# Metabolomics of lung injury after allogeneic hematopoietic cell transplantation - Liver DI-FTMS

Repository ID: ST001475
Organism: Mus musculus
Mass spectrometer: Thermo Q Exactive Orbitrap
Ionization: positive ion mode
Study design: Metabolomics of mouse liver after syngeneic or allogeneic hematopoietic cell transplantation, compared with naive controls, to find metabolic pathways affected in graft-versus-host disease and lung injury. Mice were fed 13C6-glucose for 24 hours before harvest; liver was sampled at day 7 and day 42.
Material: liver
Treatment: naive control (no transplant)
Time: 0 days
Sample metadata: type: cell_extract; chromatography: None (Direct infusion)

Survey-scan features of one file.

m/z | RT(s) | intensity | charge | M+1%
914.856 | 224 | 2.7e6 | - | -
819.631 | 224 | 1.4e6 | - | -
907.905 | 224 | 4.7e5 | - | -
775.635 | 230 | 9.1e5 | - | -
797.637 | 230 | 8.4e5 | - | -
791.626 | 230 | 4.8e5 | - | -
789.620 | 230 | 4.7e5 | - | -
675.658 | 235 | 4.8e5 | - | -
852.783 | 241 | 3.2e6 | - | -
928.830 | 241 | 7.2e5 | - | -
874.866 | 241 | 4.7e5 | - | -
865.829 | 251 | 3.0e6 | - | -
796.634 | 251 | 1.0e6 | - | -
794.636 | 251 | 4.7e5 | - | -
891.851 | 257 | 9.4e6 | - | -
836.616 | 257 | 5.5e5 | - | -
880.808 | 262 | 1.1e7 | - | -
841.624 | 262 | 1.0e6 | - | -
304.248 | 267 | 4.8e5 | - | -
807.563 | 267 | 4.5e5 | - | -
930.813 | 273 | 4.9e5 | - | -
898.786 | 278 | 6.6e6 | - | -
849.773 | 278 | 3.9e6 | - | -
921.880 | 278 | 1.4e6 | - | -
792.553 | 278 | 7.2e5 | - | -
794.552 | 278 | 5.7e5 | - | -
879.821 | 278 | 4.1e5 | - | -
880.808 | 284 | 1.2e7 | - | -
891.851 | 284 | 1.1e7 | - | -
900.882 | 284 | 2.4e6 | - | -
820.634 | 284 | 1.2e6 | - | -
822.754 | 284 | 1.0e6 | - | -
842.628 | 284 | 8.9e5 | - | -
925.804 | 284 | 8.2e5 | - | -
376.259 | 284 | 4.8e5 | - | -
642.585 | 284 | 4.3e5 | - | -
801.651 | 289 | 6.1e5 | - | -
640.570 | 289 | 4.7e5 | - | -
850.782 | 294 | 3.4e6 | 1 | 83
896.770 | 294 | 3.1e6 | - | -
838.808 | 294 | 6.0e5 | - | -
774.556 | 294 | 5.6e5 | - | -
927.901 | 294 | 4.6e5 | - | -
848.770 | 300 | 6.2e6 | - | -
841.623 | 300 | 1.1e6 | - | -
902.829 | 300 | 6.3e5 | - | -
797.620 | 300 | 6.1e5 | - | -
775.635 | 305 | 7.8e5 | - | -
929.835 | 305 | 6.5e5 | - | -
881.757 | 305 | 5.1e5 | - | -
823.757 | 310 | 6.9e5 | - | -
819.629 | 316 | 1.1e6 | - | -
173.449 | 321 | 8.2e5 | - | -
770.560 | 321 | 8.1e5 | - | -
796.634 | 327 | 1.1e6 | 1 | 71
825.651 | 327 | 5.1e5 | - | -
984.878 | 327 | 4.9e5 | - | -
871.758 | 332 | 1.9e6 | - | -
896.770 | 337 | 3.1e6 | - | -
244.263 | 337 | 1.1e6 | - | -
824.770 | 337 | 5.5e5 | - | -
839.811 | 337 | 5.3e5 | - | -
796.585 | 337 | 5.0e5 | - | -
690.618 | 337 | 4.5e5 | - | -
865.829 | 343 | 3.2e6 | - | -
819.631 | 343 | 1.3e6 | - | -
841.624 | 343 | 9.4e5 | - | -
836.616 | 343 | 5.8e5 | - | -
393.286 | 343 | 5.6e5 | - | -
828.774 | 343 | 5.4e5 | - | -
874.866 | 343 | 4.9e5 | - | -
758.569 | 348 | 9.6e6 | - | -
784.584 | 348 | 5.9e6 | - | -
947.789 | 348 | 4.2e5 | - | -
880.811 | 353 | 1.2e7 | - | -
891.850 | 353 | 1.0e7 | - | -
899.878 | 353 | 2.9e6 | - | -
948.801 | 353 | 5.1e5 | - | -
675.658 | 353 | 4.9e5 | - | -
915.859 | 359 | 2.4e6 | - | -
928.830 | 359 | 7.5e5 | - | -
838.806 | 359 | 5.6e5 | - | -
476.307 | 364 | 7.1e5 | - | -
832.565 | 364 | 5.4e5 | - | -
826.654 | 364 | 4.6e5 | - | -
520.333 | 370 | 4.8e5 | - | -
429.373 | 370 | 4.6e5 | - | -
848.770 | 375 | 6.2e6 | - | -
846.754 | 375 | 3.3e6 | - | -
914.856 | 375 | 2.7e6 | - | -
797.637 | 375 | 8.1e5 | - | -
794.552 | 375 | 5.3e5 | - | -
758.570 | 380 | 9.5e6 | - | -
783.573 | 380 | 7.6e6 | - | -
853.786 | 380 | 3.6e6 | - | -
820.634 | 380 | 1.1e6 | - | -
822.754 | 380 | 1.0e6 | - | -
837.805 | 380 | 7.1e5 | - | -
880.808 | 386 | 1.1e7 | - | -
904.818 | 386 | 4.3e6 | - | -
850.785 | 386 | 3.6e6 | 1 | 77
841.624 | 386 | 9.2e5 | - | -
772.566 | 386 | 4.4e5 | - | -
640.570 | 386 | 4.1e5 | - | -
614.554 | 391 | 5.4e5 | - | -
774.556 | 391 | 5.1e5 | - | -
907.905 | 391 | 4.6e5 | - | -
849.774 | 396 | 4.1e6 | - | -
865.832 | 396 | 3.2e6 | 1 | 61
897.773 | 396 | 2.3e6 | - | -
926.817 | 396 | 9.1e5 | - | -
928.832 | 396 | 7.8e5 | - | -
270.279 | 396 | 6.0e5 | - | -
948.801 | 402 | 4.9e5 | - | -
742.535 | 402 | 4.7e5 | - | -
807.562 | 413 | 5.1e5 | - | -
376.259 | 413 | 4.6e5 | - | -
792.630 | 413 | 4.1e5 | - | -
891.851 | 418 | 1.0e7 | - | -
784.585 | 418 | 5.9e6 | 1 | 62
896.770 | 418 | 2.9e6 | - | -
914.857 | 418 | 2.8e6 | - | -
920.877 | 418 | 1.7e6 | 1 | 83
796.634 | 418 | 1.0e6 | - | -
822.754 | 418 | 9.9e5 | 1 | 59
842.628 | 418 | 8.4e5 | - | -
388.254 | 418 | 8.3e5 | - | -
929.836 | 418 | 5.9e5 | - | -
868.739 | 418 | 5.0e5 | - | -
785.583 | 423 | 6.9e6 | - | -
797.637 | 423 | 8.9e5 | - | -
775.635 | 423 | 8.5e5 | - | -
770.561 | 423 | 8.2e5 | 1 | 66
798.641 | 423 | 7.9e5 | - | -
930.848 | 423 | 6.3e5 | - | -
755.620 | 423 | 5.9e5 | - | -
638.563 | 423 | 4.6e5 | - | -
792.554 | 429 | 7.8e5 | - | -
839.812 | 429 | 5.3e5 | - | -
789.620 | 429 | 4.8e5 | - | -
904.824 | 434 | 3.6e6 | 1 | 22
851.786 | 434 | 2.6e6 | - | -
904.833 | 434 | 1.2e6 | 1 | 67
838.808 | 434 | 5.4e5 | - | -
529.462 | 434 | 5.3e5 | - | -
807.562 | 434 | 5.2e5 | - | -
874.859 | 434 | 5.0e5 | - | -
891.852 | 439 | 1.0e7 | - | -
898.786 | 439 | 6.5e6 | - | -
904.822 | 439 | 4.5e6 | 1 | 18
846.755 | 439 | 3.3e6 | - | -
832.585 | 439 | 3.3e6 | - | -
915.860 | 439 | 2.7e6 | - | -
901.885 | 439 | 1.7e6 | - | -
819.632 | 439 | 1.2e6 | 1 | 77
854.799 | 439 | 1.1e6 | - | -
925.799 | 439 | 1.0e6 | - | -
853.796 | 439 | 8.3e5 | - | -
781.557 | 439 | 7.1e5 | - | -
499.350 | 439 | 4.8e5 | - | -
879.821 | 439 | 4.5e5 | - | -
808.565 | 439 | 4.4e5 | - | -
664.457 | 439 | 4.0e5 | - | -
690.619 | 439 | 4.0e5 | - | -
880.813 | 445 | 1.1e7 | 1 | 79
203.081 | 450 | 6.6e5 | - | -
899.878 | 467 | 2.5e6 | 1 | 83
853.777 | 467 | 2.2e6 | - | -
822.751 | 467 | 1.1e6 | 1 | 51
796.628 | 467 | 1.1e6 | 1 | 71
880.805 | 472 | 1.1e7 | - | -
849.773 | 472 | 3.7e6 | 1 | 62
880.797 | 472 | 3.2e6 | - | -
850.768 | 472 | 2.0e6 | - | -
819.630 | 472 | 1.2e6 | 1 | 75
775.634 | 472 | 6.5e5 | - | -
928.828 | 472 | 6.4e5 | - | -
837.799 | 472 | 4.9e5 | - | -
927.901 | 472 | 4.6e5 | - | -
828.775 | 472 | 4.2e5 | - | -
758.569 | 478 | 8.8e6 | - | -
760.576 | 478 | 5.3e6 | - | -
914.856 | 478 | 2.5e6 | - | -
822.754 | 478 | 1.0e6 | 1 | 53
772.566 | 478 | 5.0e5 | - | -
771.563 | 478 | 4.8e5 | - | -
742.538 | 478 | 4.7e5 | - | -
376.259 | 478 | 4.7e5 | - | -
497.343 | 478 | 4.0e5 | - | -
904.813 | 483 | 3.9e6 | - | -
891.842 | 483 | 3.5e6 | - | -
904.805 | 483 | 1.5e6 | - | -
783.573 | 488 | 7.1e6 | 1 | 7
841.623 | 488 | 9.7e5 | 1 | 74
925.792 | 488 | 8.2e5 | - | -
755.620 | 488 | 5.1e5 | - | -
778.646 | 488 | 5.1e5 | - | -
897.773 | 494 | 2.0e6 | - | -
849.764 | 494 | 2.0e6 | - | -
775.634 | 494 | 7.9e5 | - | -
823.755 | 499 | 5.6e5 | - | -
852.780 | 504 | 2.9e6 | - | -
852.774 | 504 | 2.1e6 | - | -
881.757 | 504 | 5.0e5 | - | -
929.822 | 504 | 4.9e5 | - | -
921.880 | 510 | 1.3e6 | - | -
530.403 | 510 | 5.3e5 | - | -
825.651 | 510 | 5.3e5 | - | -
902.829 | 510 | 4.8e5 | - | -
770.552 | 510 | 4.3e5 | - | -
758.569 | 515 | 9.1e6 | - | -
738.647 | 515 | 4.6e5 | - | -
912.860 | 515 | 4.4e5 | - | -
793.557 | 515 | 4.3e5 | - | -
786.601 | 521 | 8.0e6 | - | -
784.576 | 521 | 5.5e6 | - | -
899.878 | 521 | 2.9e6 | 1 | 79
797.637 | 521 | 8.5e5 | - | -
798.641 | 521 | 7.4e5 | - | -
928.832 | 521 | 7.0e5 | - | -
393.286 | 521 | 5.3e5 | - | -
818.636 | 521 | 5.0e5 | - | -
832.585 | 526 | 3.4e6 | - | -
846.755 | 526 | 3.4e6 | - | -
865.827 | 526 | 2.9e6 | - | -
851.778 | 526 | 2.8e6 | - | -
822.754 | 526 | 1.1e6 | 1 | 57
841.624 | 526 | 9.8e5 | - | -
928.815 | 526 | 5.0e5 | - | -
371.101 | 531 | 5.1e5 | - | -
815.700 | 537 | 4.8e5 | - | -
807.562 | 542 | 5.1e5 | - | -
789.620 | 542 | 5.1e5 | - | -
778.645 | 542 | 4.7e5 | - | -
837.804 | 547 | 5.6e5 | - | -
782.569 | 558 | 1.2e7 | 1 | 62
822.753 | 558 | 9.5e5 | - | -
888.801 | 558 | 4.5e5 | - | -
880.808 | 564 | 1.1e7 | - | -
785.580 | 564 | 6.7e6 | - | -
897.773 | 564 | 2.3e6 | - | -
796.634 | 564 | 1.1e6 | - | -
926.815 | 564 | 7.8e5 | - | -
615.557 | 564 | 4.8e5 | - | -
775.634 | 569 | 8.5e5 | - | -
837.803 | 569 | 5.5e5 | - | -
899.878 | 574 | 2.8e6 | - | -
865.829 | 580 | 3.0e6 | - | -
815.700 | 585 | 4.6e5 | - | -
915.860 | 601 | 2.7e6 | - | -
921.880 | 601 | 1.3e6 | - | -
798.640 | 601 | 6.3e5 | - | -
755.620 | 607 | 5.7e5 | - | -
792.629 | 607 | 5.3e5 | - | -
833.568 | 612 | 4.2e5 | - | -
